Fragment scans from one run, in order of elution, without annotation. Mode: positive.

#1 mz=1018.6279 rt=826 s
531.3523=0.91 532.2881=1.00 552.8903=0.02 587.3871=0.02 735.2505=0.02 845.6969=0.03 911.5918=0.02 938.7002=0.03 944.6104=0.02 963.6097=0.02 965.1073=0.03 999.5374=0.02 1001.5243=0.02 1018.6296=0.32

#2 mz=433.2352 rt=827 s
98.9830=1.00 208.9503=0.25 210.9471=0.36 212.9439=0.05 244.9941=0.03 320.9153=0.07 321.0238=0.01 322.9118=0.06 376.1711=0.02 377.0859=0.03 377.1730=0.07

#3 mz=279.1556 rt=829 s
95.0845=0.02 109.0997=0.02 123.1154=0.01 149.0214=1.00 167.0322=0.01 261.2188=0.02

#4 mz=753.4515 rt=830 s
98.9829=1.00 121.0632=0.03 133.0841=0.10 155.0444=0.23 165.0885=0.01 177.1104=0.02 211.1062=0.23 233.1866=0.04 267.1683=0.14 277.2122=0.06 375.1546=0.01 431.2199=0.01 531.2589=0.02 753.4528=0.02

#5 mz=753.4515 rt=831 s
211.1019=0.07 265.2504=0.02 267.1045=1.00 277.2419=0.01 321.2798=0.01 487.4467=0.02 531.2424=0.01 647.4689=0.02 655.6486=0.01 691.6713=0.02 693.2360=0.16 734.8643=0.03 735.5336=0.29 736.5300=0.21

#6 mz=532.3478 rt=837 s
150.0095=0.01 168.9462=0.01 195.0002=0.02 319.1045=0.02 320.1084=0.03 375.1668=0.49 376.1702=1.00 431.2276=0.26 432.2314=0.93 487.2899=0.03 488.2932=0.41

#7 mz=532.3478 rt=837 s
376.1430=0.01 431.2484=0.06 432.2362=0.20 487.4033=0.17 488.2945=1.00

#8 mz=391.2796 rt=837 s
149.0211=1.00 167.0310=0.03 335.0969=0.12

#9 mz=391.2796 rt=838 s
113.1310=0.41 149.0467=0.69 167.0034=0.11 243.2514=0.06 261.0938=0.28 279.1503=1.00 279.9818=0.06 304.2848=0.04 335.2171=0.58 336.1253=0.08 345.2577=0.04 347.1174=0.05 355.2626=0.07 373.2269=0.13

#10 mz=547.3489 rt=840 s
371.3071=0.02 411.4582=0.02 432.2466=0.02 433.2182=0.03 456.3524=0.04 475.5690=0.06 487.3457=1.00 488.4190=0.10 491.3105=0.03 503.2058=0.05 504.2706=0.04 529.3815=0.07 530.3322=0.12 538.5846=0.49

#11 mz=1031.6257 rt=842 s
503.1590=0.16 507.1548=0.12 521.1688=0.10 529.1758=0.08 530.1737=0.09 531.2540=0.11 563.2155=0.12 807.2429=0.18 863.3043=0.51 864.3141=0.19 919.3683=1.00 920.3653=0.38 975.4301=0.99 976.4317=0.39

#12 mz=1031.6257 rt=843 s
529.2460=0.06 545.2695=0.05 691.1698=0.05 919.4176=0.07 926.5769=0.04 933.6201=0.05 958.8481=0.04 974.5376=0.52 975.5508=1.00 976.4636=0.31 989.7095=0.06 1013.5082=0.55 1014.6227=0.26 1016.6974=0.04

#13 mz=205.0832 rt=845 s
110.9007=0.40 121.0993=0.87 125.0187=0.32 135.1146=1.00 148.0047=0.33 148.1090=0.51 149.1295=0.74 163.9651=0.57 187.1084=0.48 187.1439=0.49 190.0753=0.51 203.0827=0.50

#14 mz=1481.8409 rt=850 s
789.3930=0.10 827.3885=0.10 842.5837=0.18 939.6831=0.43 972.4755=0.11 995.1178=0.11 995.7887=1.00 1119.4767=0.15 1135.7794=0.18 1197.6984=0.09 1396.8774=0.13 1421.9963=0.14 1425.8518=0.72 1426.9124=0.14

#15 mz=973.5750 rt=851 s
319.1056=0.11 375.1667=1.00 431.2280=0.40 487.2912=0.07

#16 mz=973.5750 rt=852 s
263.0754=0.04 319.0972=0.08 375.1585=0.60 431.2335=0.49 487.2955=1.00 488.0623=0.01

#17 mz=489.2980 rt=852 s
108.9282=0.02 218.8710=0.02 297.7180=0.02 319.1085=0.06 320.1084=0.19 321.1108=0.19 375.1669=0.09 376.1702=0.58 377.1727=1.00 432.2325=0.02 433.2341=0.11 471.4540=0.02 477.3469=0.02 487.2871=0.02

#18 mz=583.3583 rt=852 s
97.0749=0.82 108.9328=0.07 127.9963=0.06 135.9777=0.06 221.0708=0.06 231.8703=0.07 238.7485=0.05 263.2722=0.06 321.7290=0.07 375.1477=0.10 504.3047=0.08 525.2451=1.00 543.2470=0.42

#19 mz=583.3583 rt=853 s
255.2877=0.02 280.1120=0.02 315.7064=0.02 341.0910=0.02 487.3486=0.02 511.5654=0.02 520.1625=0.02 523.4237=0.02 525.2300=1.00 527.0150=0.07 549.1266=0.03 565.3008=0.14 566.3989=0.03 583.3560=0.21

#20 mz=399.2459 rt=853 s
98.9828=0.10 101.0587=0.02 101.0947=0.14 111.0426=0.02 124.9981=0.05 129.0529=0.01 143.0084=0.19 199.0698=1.00 225.0841=0.01 243.0956=0.04 299.1574=0.19 399.2400=0.01

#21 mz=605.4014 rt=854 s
93.0683=0.14 95.0844=1.00 97.1000=0.46 109.0998=0.80 111.1153=0.24 121.0996=0.43 123.1152=0.29 135.1147=0.34 137.1304=0.14 149.1305=0.19 265.2491=0.35 549.1611=0.38 563.2155=0.49 564.2161=0.20

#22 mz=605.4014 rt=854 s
247.3010=0.06 265.1659=0.49 321.2610=0.09 488.3310=0.11 509.4624=0.06 542.3409=0.04 545.2285=0.17 546.3376=0.33 547.3407=1.00 549.2925=0.23 562.2822=0.35 563.8968=0.04 564.8089=0.03 587.3944=0.14

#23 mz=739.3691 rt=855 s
253.1128=0.36 441.3049=0.27 545.4398=0.65 624.2957=0.36 640.6066=0.30 642.5767=0.45 650.4583=0.26 679.3162=0.72 694.5105=0.26 712.3650=0.28 720.4796=0.40 721.5159=1.00 722.4854=0.43 730.4272=0.33

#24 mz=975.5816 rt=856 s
263.0424=0.02 319.1033=0.13 320.1085=0.08 375.1666=0.88 376.1701=1.00 377.1724=0.35 431.2274=0.31 432.2311=0.46 433.2345=0.22 487.2912=0.05 488.2933=0.07 489.2961=0.03 504.3210=0.02 505.3237=0.02

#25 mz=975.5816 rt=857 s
263.0002=0.05 264.1034=0.03 319.1419=0.08 320.1021=0.08 321.1891=0.02 375.1934=0.44 376.1812=0.53 377.1681=0.17 431.2315=0.31 432.2398=0.47 433.2547=0.19 487.3187=0.62 488.3393=1.00 489.2984=0.61

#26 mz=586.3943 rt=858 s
309.2806=0.10 431.3041=0.13 487.3149=0.83 525.2979=0.46 526.3386=0.77 527.3961=0.14 529.2335=0.08 530.0613=0.08 544.4319=0.06 545.2507=0.43 568.7929=1.00 569.6099=0.32 576.9542=0.09 578.0070=0.20

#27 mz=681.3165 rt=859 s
195.0360=1.00 335.3680=0.07 405.2550=0.06 423.4217=0.05 463.4075=0.06 477.2880=0.13 486.3303=0.08 532.4677=0.05 605.7627=0.06 637.2594=0.10 639.3500=0.06 649.4666=0.06 662.6501=0.09 663.4933=0.19

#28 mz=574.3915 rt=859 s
143.0700=0.02 168.1104=0.03 197.9357=0.02 236.8721=0.02 250.1428=0.02 319.1055=0.15 375.1670=1.00 408.0124=0.02 431.2290=0.16 512.0057=0.03 557.1611=0.05 558.1628=0.04

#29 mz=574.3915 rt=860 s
386.1890=0.06 387.3808=0.03 431.3418=0.13 487.3129=1.00 488.4389=0.07 493.3929=0.03 528.6597=0.03 529.2881=0.06 530.3410=0.06 539.3810=0.04 547.1453=0.06 556.4037=0.13 557.4586=0.15 565.8328=0.07

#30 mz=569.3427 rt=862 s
121.0630=0.08 133.0840=0.17 147.0787=0.03 320.0956=0.04 374.1496=0.03 375.1533=0.05 427.3333=0.03 429.6756=0.03 457.1578=0.06 475.1622=0.07 510.2736=0.19 511.2775=1.00 513.2172=0.15 531.2269=0.16

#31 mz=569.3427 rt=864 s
495.2113=0.02 497.1782=0.07 497.9106=0.04 507.4726=0.03 509.2579=0.09 510.2189=0.21 511.2725=0.81 513.2966=0.20 514.2620=0.02 526.4584=0.02 551.1733=0.14 552.1934=0.06 560.5673=1.00 561.8383=0.04

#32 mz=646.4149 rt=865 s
142.0124=0.26 160.0961=0.55 306.2471=0.15 531.2508=0.15 544.9953=0.15 548.3723=0.24 586.3121=1.00 589.9573=0.14 600.3806=0.33 601.7285=0.22 610.1003=0.27 628.5009=0.86 629.5777=0.15 638.0099=0.22

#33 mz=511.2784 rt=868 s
409.4563=0.06 454.3107=0.23 455.2991=1.00 457.0261=0.11 466.3405=0.05 475.3304=0.08 493.5365=0.05

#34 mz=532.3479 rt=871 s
319.1049=0.04 375.1667=1.00 431.2281=0.82 487.2895=0.29 532.3471=0.06

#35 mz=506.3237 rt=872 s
101.1387=0.03 243.2685=0.03 292.0806=0.02 320.1070=0.07 321.1109=0.07 351.3747=0.03 375.1667=0.11 376.1706=0.59 377.1733=1.00 432.2292=0.18 433.2345=0.57 447.6860=0.03 484.6982=0.03 489.2967=0.11

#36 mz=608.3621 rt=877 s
110.1229=0.06 122.0797=1.00 133.0844=0.20 158.1916=0.06 184.0720=0.07 266.8112=0.06 304.2006=0.06 373.1393=0.06 405.3056=0.06 451.6891=0.07 549.2062=0.10 550.2133=0.42 568.2280=0.16 591.2231=0.12

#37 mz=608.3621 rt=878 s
423.4733=0.35 450.0192=0.26 532.8204=0.31 545.3376=0.30 546.2750=0.28 548.3798=0.28 549.2713=0.76 550.2745=1.00 551.3405=0.59 552.2652=0.45 553.2318=0.90 566.0457=0.27 590.5159=0.37 591.4114=0.70

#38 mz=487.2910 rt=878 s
263.0425=0.01 319.1047=0.19 375.1666=1.00 431.2279=0.14

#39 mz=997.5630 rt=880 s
137.0763=0.03 192.8638=0.03 253.9232=0.03 375.1530=0.17 431.2130=0.04 507.8154=0.04 509.2711=0.55 510.2737=1.00 511.1672=0.03 511.2775=0.68 575.6240=0.03 629.5566=0.03 794.3786=0.03 798.0406=0.03

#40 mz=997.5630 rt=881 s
509.2803=0.61 510.2935=1.00 511.2952=0.52 512.3163=0.01 937.5714=0.01 941.5751=0.04

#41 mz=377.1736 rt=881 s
91.0530=0.01 263.0427=0.09 264.0464=0.35 265.0485=0.47 284.2912=0.02 319.1060=0.03 320.1080=0.34 321.1107=1.00 377.1725=0.50

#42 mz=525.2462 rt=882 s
121.0631=0.03 133.0842=0.04 147.1148=0.18 163.0142=0.02 227.0423=0.02 251.0430=0.05 307.1038=0.02 319.0953=0.02 331.9247=0.02 337.0189=0.46 413.0515=0.04 469.1083=0.04 484.8896=0.02 525.2410=1.00

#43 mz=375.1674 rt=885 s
263.0432=0.45 319.1049=1.00 375.1669=0.56

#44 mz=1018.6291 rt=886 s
145.1617=0.02 375.1521=0.04 413.9544=0.04 467.4311=0.02 504.3106=0.02 531.2525=1.00 532.2559=0.94 543.7321=0.02 676.2222=0.07 691.2476=0.05 692.2473=0.29 869.0632=0.02 892.6448=0.02 965.3308=0.03

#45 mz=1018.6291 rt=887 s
531.2510=1.00 532.3114=0.84 604.2081=0.03 620.4105=0.03 691.6346=0.14 692.2817=0.34 733.2860=0.05 735.3087=0.03 744.3046=0.03 931.6775=0.04 933.4998=0.03 936.3497=0.04 956.7124=0.03 1000.5653=0.04

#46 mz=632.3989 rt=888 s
94.0271=0.06 97.0997=0.06 115.1130=0.06 128.1052=1.00 146.1155=0.62 148.8822=0.06 201.1094=0.14 234.9355=0.05 239.0524=0.05 341.7702=0.06 522.6379=0.05 547.2216=0.11 572.1948=0.10 603.0377=0.05

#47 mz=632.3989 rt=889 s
146.0571=0.27 184.2173=0.05 487.3831=0.06 488.4190=0.05 504.3116=0.05 543.3916=0.11 547.3104=0.13 550.2297=0.04 572.3152=0.17 574.5709=0.07 597.4003=0.06 614.4198=1.00 615.4915=0.51 623.4733=0.05

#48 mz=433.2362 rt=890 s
210.9796=0.01 318.9618=0.02 320.8991=0.15 322.8969=0.13 376.1915=0.25 377.1624=1.00

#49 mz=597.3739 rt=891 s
280.2751=0.17 313.1251=0.10 337.2174=0.28 368.2666=0.12 369.2892=0.12 383.3291=0.11 409.1294=0.17 451.3538=0.12 472.3188=0.14 525.3547=0.10 541.1692=1.00 542.1014=0.10 553.4273=0.19 567.1736=0.24

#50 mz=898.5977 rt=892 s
117.0895=0.05 121.0631=0.18 131.0685=0.13 133.0841=1.00 147.0783=0.17 149.0940=0.08 165.0885=0.12 175.0937=0.07 177.1095=0.19 191.1036=0.06 209.1126=0.05 247.2021=0.63 273.2177=0.07 291.2276=0.59

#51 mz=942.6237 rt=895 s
117.0893=0.08 121.0631=0.19 131.0684=0.11 133.0841=1.00 147.0783=0.20 149.0938=0.09 163.1092=0.06 165.0885=0.12 175.0938=0.08 177.1096=0.19 193.1191=0.05 247.2022=0.72 273.2180=0.07 291.2277=0.65

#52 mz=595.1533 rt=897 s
98.9830=0.42 147.1149=0.47 151.0134=0.23 159.0784=0.21 163.0132=0.67 215.1399=0.32 223.0486=0.95 260.9889=0.15 271.2019=0.50 279.1107=1.00 358.9797=0.15 376.9901=0.43 407.0002=0.30 565.1440=0.54

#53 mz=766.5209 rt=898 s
121.0632=0.15 131.0684=0.11 133.0841=1.00 147.0783=0.14 149.0944=0.05 163.1096=0.04 165.0884=0.16 175.0940=0.05 177.1094=0.22 191.1038=0.05 209.1143=0.06 247.2021=0.57 273.2170=0.08 291.2276=0.73

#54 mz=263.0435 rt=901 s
109.1456=0.05 121.0922=0.05 135.1253=0.04 147.1848=0.04 149.0358=0.05 151.1936=0.03 161.1989=0.05 163.0914=0.06 205.1279=0.06 207.0412=0.09 217.1373=0.08 219.0934=0.06 227.0793=0.03 245.1565=1.00

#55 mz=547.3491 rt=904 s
208.0233=0.07 341.2409=0.05 371.2218=0.10 427.2860=0.05 475.7034=0.03 486.2829=0.05 487.3083=1.00 488.3706=0.07 503.0171=0.05 506.2302=0.03 525.4940=0.03 529.0677=0.12 530.4256=0.28 538.5919=0.15

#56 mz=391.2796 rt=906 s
113.0494=0.34 148.9697=0.78 166.9361=0.14 195.1667=0.02 241.2879=0.05 261.0829=0.26 275.1373=0.02 279.0584=1.00 307.0403=0.02 331.3051=0.01 335.1979=0.04 355.2440=0.03 373.1046=0.10 374.2524=0.02

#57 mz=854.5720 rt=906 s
121.0631=0.19 131.0684=0.12 133.0841=1.00 147.0784=0.18 149.0939=0.09 163.1093=0.05 165.0885=0.13 175.0939=0.07 177.1095=0.20 191.1035=0.05 247.2020=0.65 273.2170=0.08 289.2483=0.05 291.2277=0.69

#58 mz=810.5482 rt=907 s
121.0633=0.15 131.0685=0.13 133.0841=1.00 147.0783=0.16 149.0940=0.09 163.1094=0.06 165.0887=0.15 177.1094=0.17 191.1040=0.06 207.9950=0.29 247.2020=0.60 273.2169=0.10 291.2275=0.64 603.5233=0.08

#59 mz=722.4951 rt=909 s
121.0631=0.21 131.0686=0.07 133.0842=1.00 147.0785=0.16 149.0944=0.07 163.1093=0.05 165.0886=0.19 177.1097=0.21 184.0706=0.09 191.1037=0.06 209.1136=0.07 247.2023=0.63 273.2182=0.08 291.2278=0.78

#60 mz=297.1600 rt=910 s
91.0532=1.00 105.0687=0.04 115.0529=0.04 117.0685=0.04 129.0683=0.16 141.0681=0.04 167.0834=0.13 178.0753=0.03 181.0988=0.25 191.0829=0.03 193.0985=0.49 205.0984=0.62 219.1138=0.34 297.1606=0.05

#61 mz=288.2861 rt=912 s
106.0612=1.00 126.1199=0.05 160.0990=0.04 161.0775=0.14 178.0929=0.06 179.1420=0.07 226.1963=0.06 227.1656=0.42 241.9493=0.08 246.8204=0.04 270.2090=0.28 271.1258=0.26 278.2239=0.04 279.0365=0.04

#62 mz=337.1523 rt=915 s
109.1085=0.05 163.0557=0.08 197.1063=0.09 233.1302=0.06 249.3120=0.07 259.1469=0.10 276.0295=0.07 277.1172=0.10 279.0837=0.16 293.1792=0.07 295.2017=0.06 301.1757=0.13 319.2746=1.00 320.3017=0.17

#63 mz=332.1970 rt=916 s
91.0528=0.12 101.0774=0.05 119.0839=0.30 136.1097=0.27 216.8984=0.06 240.2656=0.17 247.8276=0.06 248.1975=0.22 270.2723=0.06 284.3402=0.05 290.2433=1.00

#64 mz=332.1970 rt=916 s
136.0143=0.15 153.0697=0.09 219.0973=0.66 244.2151=0.10 251.1961=0.08 253.9438=0.15 256.0909=0.09 272.1438=0.11 286.1418=0.14 288.1728=0.10 290.2734=1.00 297.2011=0.17 314.2655=0.91 315.2013=0.16

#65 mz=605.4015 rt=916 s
93.0684=0.15 95.0844=1.00 97.0999=0.52 109.0998=0.83 111.1154=0.24 121.0994=0.48 123.1153=0.42 135.1149=0.44 137.1309=0.13 149.1302=0.17 165.1619=0.10 247.2383=0.15 265.2482=0.32 267.2632=0.09

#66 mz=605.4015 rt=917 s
265.3271=0.05 267.3062=0.02 317.1582=0.02 489.2888=0.03 520.1933=0.04 530.3301=0.03 542.2961=0.03 545.1913=0.09 546.3414=0.19 547.3303=1.00 562.2830=0.02 577.5508=0.02 587.3779=0.06 588.3776=0.11

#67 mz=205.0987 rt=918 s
100.9606=0.17 121.1282=0.09 133.0687=0.07 135.0507=0.09 142.0222=0.03 145.0515=0.06 146.0396=0.09 161.1234=0.27 164.0948=0.45 186.9922=0.52 188.0806=0.17 200.1555=0.17 202.1173=1.00 203.0974=0.47

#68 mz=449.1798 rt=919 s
97.0037=0.08 117.0085=1.00 147.0185=0.46 149.0340=0.12 165.0287=0.29 179.0443=0.13 197.0544=0.06 213.0043=0.17 215.0798=0.07 243.0147=0.79 353.1824=0.07 361.0914=0.14 417.1530=0.16 449.1773=0.06

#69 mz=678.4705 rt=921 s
121.0631=0.19 131.0683=0.08 133.0841=1.00 147.0784=0.11 149.0938=0.07 163.1092=0.05 165.0884=0.20 177.1095=0.22 191.1037=0.06 209.1141=0.09 247.2020=0.49 273.2174=0.06 291.2276=0.74 335.2545=0.06

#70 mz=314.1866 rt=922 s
91.0530=0.38 92.0563=0.11 95.0841=0.04 105.0321=1.00 106.0354=0.47 107.0479=0.09 193.0981=0.10 194.1014=0.17 209.0929=0.13 210.0960=0.22 218.1009=0.15 255.8855=0.18 274.9642=0.08 296.1464=0.13

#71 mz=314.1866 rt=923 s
105.0435=0.28 106.0581=0.07 193.0801=0.06 208.1986=0.05 209.1761=0.05 210.0869=0.07 218.1160=0.05 219.1600=0.41 235.2374=0.05 239.2517=0.06 254.1067=0.09 272.2777=0.08 296.1957=0.26 297.2481=1.00

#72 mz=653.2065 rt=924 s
165.1550=0.08 338.3517=0.08 339.2045=0.09 367.3339=0.10 369.2110=0.07 531.3785=0.11 568.1219=0.07 593.3608=0.14 595.4077=0.06 597.2358=1.00 609.3271=0.14 634.9581=0.10 635.5786=0.32 636.2798=0.30

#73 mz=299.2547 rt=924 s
91.0531=1.00 92.0564=0.87 93.0596=0.14 105.0322=0.13 182.1019=0.17 194.1014=0.32 195.1049=0.36 206.1013=0.43 207.1050=0.39 220.1167=0.17 221.1201=0.28 253.1923=0.11 281.1867=0.12 282.1402=0.22

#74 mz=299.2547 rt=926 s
181.0974=0.06 182.1293=0.17 183.1417=0.08 194.0244=0.08 195.1050=0.04 199.0597=0.11 206.0547=0.09 207.1082=0.12 219.1088=0.13 220.0558=0.67 221.0769=1.00 253.2044=0.12 281.1577=0.28 282.1634=0.06

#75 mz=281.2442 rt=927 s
97.0877=0.06 125.1403=0.12 141.1363=0.06 151.0969=0.06 169.2209=0.08 171.1177=0.08 175.1874=0.09 183.2274=0.07 197.1994=0.07 207.1939=0.08 223.1751=0.06 225.2665=0.06 245.2992=0.43 263.1578=1.00

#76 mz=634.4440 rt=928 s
121.0630=0.23 131.0686=0.07 133.0841=1.00 147.0784=0.12 149.0939=0.05 165.0885=0.24 175.0938=0.04 177.1094=0.23 191.1041=0.05 209.1142=0.11 247.2020=0.49 273.2166=0.06 291.2277=0.76 335.2528=0.04

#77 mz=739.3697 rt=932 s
195.0210=0.05 253.1115=0.17 441.2528=0.05 545.3937=1.00 567.0138=0.03 645.5286=0.03 651.1313=0.03 654.2844=0.04 679.3513=0.07 680.5605=0.03 681.4153=0.04 703.1102=0.04 721.2168=0.11 722.4739=0.06

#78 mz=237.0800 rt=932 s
105.0322=0.02 116.9665=0.80 134.9768=0.10 152.9871=0.03 195.0333=1.00 227.9222=0.01 237.0806=0.06

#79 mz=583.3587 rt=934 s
340.2772=0.11 341.2947=0.09 437.2507=0.10 451.1251=0.11 467.3687=0.15 498.5726=0.21 523.0280=0.32 525.3121=0.69 527.3462=0.14 528.1387=0.10 540.1272=0.11 547.2315=0.12 565.2441=1.00 566.4619=0.91

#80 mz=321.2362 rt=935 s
109.0466=0.06 208.8870=0.18 210.8676=0.10 235.1813=0.15 243.2959=0.15 245.1944=0.09 260.9532=0.13 264.0009=0.08 265.0761=0.36 275.1827=0.08 277.2072=0.07 285.2027=0.09 303.2334=1.00 304.2636=0.09

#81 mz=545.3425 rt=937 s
215.1228=0.15 308.9762=0.10 343.2283=0.11 369.3008=0.15 419.3056=0.14 440.0025=0.20 455.1967=0.20 487.5244=0.10 501.1125=0.23 510.4540=0.27 512.2892=0.10 527.3107=1.00 528.3041=0.60 529.1351=0.15

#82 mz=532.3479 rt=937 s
319.1050=0.04 375.1668=1.00 431.2282=0.85 487.2897=0.30 532.3470=0.06

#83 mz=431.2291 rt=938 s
98.9830=1.00 172.9740=0.01 208.9502=0.32 210.9470=0.16 263.0426=0.02 318.9190=0.02 319.1051=0.22 320.9152=0.05 375.1668=0.62 413.0718=0.02 431.2258=0.02

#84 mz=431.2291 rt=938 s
208.8835=0.04 210.9758=0.02 318.9067=0.21 320.8846=0.43 321.9364=0.01 375.1706=1.00 375.9941=0.01 413.1572=0.02

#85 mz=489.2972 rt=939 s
146.8806=0.01 184.0703=0.07 242.9698=0.01 249.0852=0.02 319.1052=0.05 320.1082=0.18 321.1105=0.17 375.1666=0.09 376.1703=0.58 377.1726=1.00 400.9785=0.02 402.9482=0.01 432.2341=0.03 433.2348=0.12

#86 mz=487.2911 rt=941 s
263.0433=0.01 319.1047=0.19 375.1667=1.00 431.2279=0.14

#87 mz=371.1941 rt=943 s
83.0223=0.03 101.0919=0.02 147.0073=0.03 158.9469=0.40 164.9536=0.07 195.0269=0.02 210.9532=0.06 214.9921=1.00 241.0546=0.04 259.1838=0.13 315.0763=0.07 328.9977=0.07 353.1725=0.04 355.0793=0.10

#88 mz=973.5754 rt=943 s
319.1045=0.10 375.1668=1.00 431.2282=0.38 487.2936=0.05 531.2538=0.02 538.7746=0.01 668.3741=0.01 711.6351=0.01 788.8520=0.01

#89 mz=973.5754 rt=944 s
262.9961=0.05 319.0562=0.11 375.1192=0.52 430.2789=0.02 431.2047=0.40 487.2523=1.00 488.1288=0.01 716.1918=0.01 773.5292=0.01 910.1346=0.01 940.2206=0.01 946.5796=0.01 955.6642=0.02 960.9716=0.02

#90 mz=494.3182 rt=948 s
104.0885=0.05 184.0315=0.23 354.1224=0.01 357.9962=0.01 404.2328=0.02 449.2006=0.03 476.3457=1.00

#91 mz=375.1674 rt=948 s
263.0432=0.46 319.1049=1.00 375.1669=0.57

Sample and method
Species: Homo sapiens
Mass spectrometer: LTQ Orbitrap Velos
Preparation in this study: MPLEx chloroform/methanol extraction of cell monolayers; lipid (organic) phase analysed by LC-MS/MS on an LTQ Orbitrap Velos, positive mode, C18 (HSST3) column.
Extract: MPLEx chloroform/methanol, organic phase (lipids)
Method: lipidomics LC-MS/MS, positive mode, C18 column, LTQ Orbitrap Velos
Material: cultured lung cells, lipid extract
Time: 24 h
Treatment: pandemic H1N1 influenza virus (Cal04)
Strain: Calu-3
Title: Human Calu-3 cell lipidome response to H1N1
